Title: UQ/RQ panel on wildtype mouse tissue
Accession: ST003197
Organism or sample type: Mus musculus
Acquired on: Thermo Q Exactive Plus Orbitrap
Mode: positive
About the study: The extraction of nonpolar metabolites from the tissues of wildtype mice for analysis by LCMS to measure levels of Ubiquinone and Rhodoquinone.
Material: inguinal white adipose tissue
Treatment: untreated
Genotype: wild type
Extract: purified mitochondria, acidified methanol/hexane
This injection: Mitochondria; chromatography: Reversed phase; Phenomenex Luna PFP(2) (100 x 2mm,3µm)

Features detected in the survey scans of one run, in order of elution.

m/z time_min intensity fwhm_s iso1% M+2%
945.729 8.34 1.9e4 5 - -
774.453 8.34 1.7e4 2 - -
629.510 8.34 1.5e4 2 - -
813.625 8.34 1.5e4 1 - -
753.514 8.34 2.0e4 4 - -
702.529 8.34 2.0e4 4 - -
911.715 8.34 5.2e4 6 - -
969.735 8.34 2.2e4 1 - -
882.651 8.34 1.8e4 3 - -
601.466 8.34 1.7e4 3 - -
858.673 8.34 1.6e4 2 - -
645.514 8.34 1.5e4 2 - -
773.429 8.35 1.9e4 1 - -
788.606 8.35 1.8e4 3 - -
617.474 8.35 1.5e4 4 - -
884.799 8.35 5.0e4 6 - -
839.642 8.35 1.5e4 5 - -
647.465 8.35 1.5e4 10 - -
767.534 8.35 1.6e4 1 - -
638.613 8.35 2.7e4 8 - -
910.791 8.36 4.6e4 3 - -
885.684 8.36 3.1e4 1 - -
927.761 8.36 2.9e4 3 - -
934.701 8.36 2.3e4 2 - -
704.519 8.36 2.1e4 141 - -
914.728 8.36 1.8e4 5 - -
694.491 8.36 1.5e4 13 - -
621.443 8.36 3.4e4 22 - -
629.500 8.36 1.8e4 12 - -
733.557 8.36 1.6e4 4 - -
659.513 8.36 1.5e4 7 - -
738.540 8.36 1.5e4 1 - -
901.751 8.36 2.5e4 2 - -
879.811 8.36 2.5e4 9 - -
773.448 8.36 2.3e4 2 - -
931.677 8.36 2.1e4 6 - -
677.481 8.36 1.9e4 6 - -
945.718 8.36 1.9e4 2 79 -
767.527 8.36 1.7e4 4 - -
689.523 8.36 1.6e4 4 - -
916.679 8.36 1.5e4 2 - -
633.464 8.36 1.4e4 2 - -
914.712 8.36 1.4e4 1 - -
774.473 8.36 1.4e4 4 - -
760.579 8.36 1.7e4 6 - -
935.690 8.37 3.6e4 4 - -
744.581 8.37 1.7e4 16 - -
944.727 8.37 1.6e4 1 - -
878.832 8.37 4.5e4 11 - -
658.512 8.38 2.8e4 38 - -
788.611 8.38 1.8e4 2 60 -
619.438 8.38 1.4e4 8 - -
702.537 8.38 2.4e4 5 - -
689.531 8.38 1.7e4 6 - -
673.527 8.38 1.6e4 3 - -
777.584 8.38 1.4e4 9 - -
901.766 8.39 2.0e4 2 - -
690.525 8.39 1.5e4 1 - -
907.848 8.39 1.5e4 18 - -
906.864 8.39 2.9e4 2 - -
934.715 8.39 1.7e4 1 - -
726.456 8.39 2.2e4 68 - -
942.719 8.39 2.1e4 14 - -
943.716 8.40 3.3e4 19 48 60
939.726 8.40 2.7e4 3 - -
908.678 8.40 2.6e4 16 - -
748.554 8.40 2.1e4 5 - -
934.696 8.40 2.0e4 5 - -
882.664 8.40 2.0e4 3 - -
751.529 8.40 1.8e4 2 - -
643.519 8.40 1.7e4 21 - -
883.653 8.40 1.7e4 4 - -
630.627 8.40 1.6e4 2 - -
861.599 8.40 1.4e4 2 82 -
799.585 8.40 1.4e4 4 - -
969.735 8.40 2.5e4 1 - -
927.753 8.40 2.3e4 3 - -
836.581 8.40 1.8e4 8 - -
811.557 8.40 1.5e4 1 - -
738.542 8.40 1.5e4 8 - -
817.465 8.40 1.4e4 18 53 -
811.573 8.40 1.4e4 1 - -
941.712 8.40 3.6e4 27 - -
889.659 8.40 2.2e4 4 - -
872.766 8.40 2.1e4 5 - -
792.595 8.40 1.8e4 1 - -
677.488 8.41 1.9e4 5 - -
853.736 8.41 1.4e4 5 - -
909.802 8.41 3.0e4 4 - -
880.612 8.41 1.5e4 1 - -
639.602 8.41 1.5e4 2 - -
767.533 8.41 1.5e4 3 - -
934.716 8.41 2.1e4 1 - -
811.561 8.42 1.7e4 3 - -
927.735 8.42 1.7e4 2 70 -
887.692 8.42 1.4e4 5 - -
750.517 8.42 2.1e4 2 - -
967.725 8.42 1.8e4 2 - -
796.524 8.42 1.4e4 2 - -
939.714 8.42 2.2e4 3 - -
